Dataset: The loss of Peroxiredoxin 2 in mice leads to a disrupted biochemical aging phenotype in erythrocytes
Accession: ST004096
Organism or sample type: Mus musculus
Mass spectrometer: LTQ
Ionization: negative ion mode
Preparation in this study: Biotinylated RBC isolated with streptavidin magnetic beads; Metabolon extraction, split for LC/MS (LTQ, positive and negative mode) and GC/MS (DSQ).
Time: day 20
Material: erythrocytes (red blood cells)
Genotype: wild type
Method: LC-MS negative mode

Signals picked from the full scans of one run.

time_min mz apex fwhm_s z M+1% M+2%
0.69 390.8 1.3e4 5 - - -
0.69 438.6 1.2e4 2 - - -
0.69 406.8 1.2e4 6 - - -
0.69 468.2 1.2e4 5 - - -
0.69 419.8 1.1e4 2 - - -
0.69 772.6 1.1e4 3 - - -
0.69 403.8 1.1e4 5 - - -
0.69 309.0 9.4e3 3 - - -
0.69 710.0 9.3e3 5 - - -
0.69 620.5 1.4e4 4 - - -
0.69 868.2 1.4e4 2 - - -
0.69 352.8 1.3e4 5 - - -
0.69 387.9 1.3e4 5 - - -
0.69 782.9 1.3e4 5 - - -
0.69 582.2 1.3e4 4 - - -
0.69 477.9 1.3e4 5 - - -
0.69 598.3 1.2e4 2 - - -
0.69 724.9 1.2e4 4 - - -
0.69 802.2 1.2e4 5 - - -
0.69 381.9 1.1e4 8 - - -
0.69 256.8 1.1e4 5 - - -
0.69 623.3 1.1e4 5 - - -
0.69 362.7 1.1e4 5 - - -
0.69 117.1 1.0e4 29 - - -
0.69 544.2 1.0e4 4 - - -
0.69 732.3 9.9e3 4 - - -
0.69 415.7 8.0e3 6 - - -
0.69 104.3 7.8e3 3 - - -
0.70 569.1 1.4e4 5 - - -
0.70 561.6 1.4e4 5 - - -
0.70 833.0 1.4e4 4 - - -
0.70 830.6 1.4e4 3 - - -
0.70 565.5 1.4e4 4 - - -
0.70 727.4 1.4e4 3 - - -
0.70 560.8 1.4e4 5 - - -
0.70 118.3 1.4e4 3 - - -
0.70 602.6 1.3e4 4 - - -
0.70 774.1 1.3e4 4 - - -
0.70 790.4 1.3e4 3 - - -
0.70 542.4 1.2e4 3 - - -
0.70 547.5 1.2e4 3 - - -
0.70 398.0 1.1e4 5 - - -
0.70 742.0 1.1e4 3 - - -
0.70 116.1 1.1e4 5 - - -
0.70 703.8 1.1e4 4 - - -
0.70 748.2 1.1e4 3 - - -
0.70 567.5 1.1e4 2 - - -
0.70 855.0 1.1e4 3 - - -
0.70 864.0 1.0e4 4 - - -
0.70 841.2 1.0e4 2 - - -
0.70 967.7 9.5e3 4 - - -
0.70 546.5 8.9e3 5 - - -
0.71 559.9 1.4e4 5 - - -
0.71 680.5 1.4e4 3 - - -
0.71 706.9 1.4e4 3 - - -
0.71 538.2 1.4e4 2 - - -
0.71 911.8 1.4e4 3 - - -
0.71 586.1 1.4e4 3 - - -
0.71 747.2 1.4e4 3 - - -
0.71 761.2 1.3e4 4 - - -
0.71 331.7 1.3e4 3 - - -
0.71 749.3 1.3e4 4 - - -
0.71 762.4 1.3e4 4 - - -
0.71 646.7 1.3e4 3 - - -
0.71 758.1 1.2e4 3 - - -
0.71 431.8 1.2e4 5 - - -
0.71 329.9 1.2e4 4 - - -
0.71 298.2 1.2e4 3 - - -
0.71 808.1 1.2e4 4 - - -
0.71 698.5 1.1e4 3 - - -
0.71 796.5 1.1e4 4 - - -
0.71 545.0 1.1e4 5 - - -
0.71 746.2 1.1e4 3 - - -
0.71 867.1 1.1e4 3 - - -
0.71 919.2 1.1e4 3 - - -
0.71 419.0 1.0e4 4 - - -
0.71 337.9 1.0e4 3 - - -
0.71 880.9 9.7e3 2 - - -
0.71 274.1 9.6e3 3 - - -
0.71 218.1 9.5e3 3 - - -
0.71 278.8 8.7e3 5 - - -
0.71 791.9 8.3e3 3 - - -
0.71 790.8 8.2e3 3 - - -
0.71 865.5 8.1e3 3 - - -
0.71 513.8 1.4e4 3 - - -
0.71 593.5 1.4e4 3 - - -
0.71 767.1 1.4e4 4 - - -
0.71 741.3 1.4e4 3 1 73 -
0.71 954.8 1.4e4 3 - - -
0.71 601.8 1.3e4 5 - - -
0.71 769.0 1.2e4 3 1 78 -
0.71 168.2 1.2e4 2 - - -
0.71 751.6 1.2e4 3 - - -
0.71 848.4 1.1e4 3 - - -
0.71 726.7 1.1e4 4 - - -
0.71 932.6 9.6e3 3 - - -
0.71 778.6 9.4e3 5 - - -
0.71 765.2 8.1e3 5 - - -
0.71 851.5 7.6e3 2 - - -
0.72 862.1 1.4e4 3 - - -
0.72 798.0 1.4e4 3 1 53 -
0.72 690.3 1.4e4 3 - - -
0.72 816.9 1.3e4 3 - - -
0.72 711.0 1.3e4 4 - - -
0.72 834.9 1.2e4 4 - - -
0.72 386.8 1.2e4 2 - - -
0.72 876.2 1.1e4 3 - - -
0.72 658.4 1.0e4 3 - - -
0.72 351.7 1.0e4 5 - - -
0.72 713.1 9.9e3 3 - - -
0.72 485.2 9.9e3 4 - - -
0.72 702.8 9.5e3 5 - - -
0.72 812.8 9.2e3 2 - - -
0.72 580.8 9.2e3 3 - - -
0.72 436.0 8.2e3 3 - - -
0.72 128.3 7.9e3 3 - - -
0.72 641.7 7.2e3 2 - - -
0.73 685.7 1.4e4 2 - - -
0.73 434.1 1.3e4 3 - - -
0.73 455.8 1.3e4 2 - - -
0.73 733.6 1.3e4 4 - - -
0.73 603.9 1.0e4 2 - - -
0.73 212.3 8.5e3 3 - - -
0.73 822.8 8.3e3 4 - - -
0.73 431.2 7.6e3 3 - - -
0.73 132.1 7.2e3 3 - - -
0.74 385.1 1.4e4 3 - - -
0.74 262.9 1.3e4 5 - - -
0.74 375.9 1.2e4 4 - - -
0.74 329.0 1.2e4 3 - - -
0.74 171.2 9.4e3 71 - - -
0.74 658.0 8.2e3 3 - - -
0.74 291.5 1.2e4 3 - - -
0.74 554.0 9.1e3 2 - - -
0.74 201.0 4.7e3 2 - - -
0.74 241.2 4.5e3 2 - - -
0.75 341.8 7.1e3 2 - - -
0.75 249.2 5.6e3 3 - - -
0.75 100.2 5.5e3 12 - - -
0.75 242.9 2.7e3 3 - - -
0.76 290.1 8.1e3 8 - - -
0.76 340.9 5.5e3 4 - - -
0.76 257.1 5.0e3 2 - - -
0.76 420.0 4.2e3 1 - - -
0.76 380.0 3.9e3 2 - - -
0.76 279.2 3.1e3 1 - - -
0.76 297.7 3.1e3 2 - - -
0.76 153.0 1.4e4 4 - - -
0.76 378.2 3.2e3 2 - - -
0.76 195.1 2.8e3 3 - - -
0.76 684.0 1.6e3 1 - - -
0.77 401.1 6.0e3 2 1 41 -
0.77 377.1 5.6e3 2 - - -
0.77 393.1 4.8e3 2 - - -
0.77 439.1 4.0e3 2 - - -
0.77 205.1 2.6e3 3 - - -
0.77 392.1 2.5e3 3 - - -
0.78 400.0 1.8e3 3 - - -
0.78 561.9 1.3e3 2 - - -
0.79 114.2 7.9e3 3 - - -
0.79 381.5 1.6e3 1 - - -
0.79 133.1 9.8e3 7 - - -
0.79 209.0 2.7e3 6 - - -
0.79 140.2 2.7e3 19 - - -
0.80 253.2 8.5e3 3 - - -
0.80 206.9 3.0e3 4 - - -
0.80 210.1 1.6e3 11 - - -
0.80 266.4 1.4e3 2 - - -
0.81 280.4 1.3e3 4 - - -
0.82 312.0 4.1e3 2 - - -
0.82 265.1 1.9e3 6 - - -
0.82 502.6 1.7e3 2 - - -
0.82 365.3 1.5e3 2 - - -
0.82 242.1 1.4e3 6 - - -
0.82 244.1 2.8e3 3 - - -
0.82 264.1 1.8e3 2 - - -
0.82 193.1 1.7e3 19 - - -
0.82 242.4 1.4e3 7 - - -
0.83 276.0 1.7e3 3 - - -
0.83 274.7 1.5e3 1 - - -
0.83 327.3 1.4e3 4 - - -
0.84 175.0 7.4e3 3 - - -
0.84 218.3 2.2e3 5 - - -
0.84 333.0 1.8e3 4 - - -
0.85 252.3 1.5e3 2 - - -
0.86 360.2 2.3e3 3 1 25 -
0.88 643.2 2.5e3 3 1 51 -
0.88 178.1 1.9e3 9 - - -
0.88 156.3 2.5e3 5 - - -
0.88 310.2 2.2e3 4 - - -
0.88 558.3 2.1e3 2 - - -
0.88 543.6 1.6e3 2 - - -
0.88 321.8 1.6e3 3 - - -
0.89 250.1 1.4e3 2 - - -
0.89 493.1 1.4e3 2 - - -
0.90 330.5 1.4e3 4 - - -
0.91 331.0 1.8e3 3 - - -
0.91 204.3 1.3e3 5 - - -
0.91 544.1 1.3e3 3 - - -
0.93 536.2 1.5e3 5 1 37 -
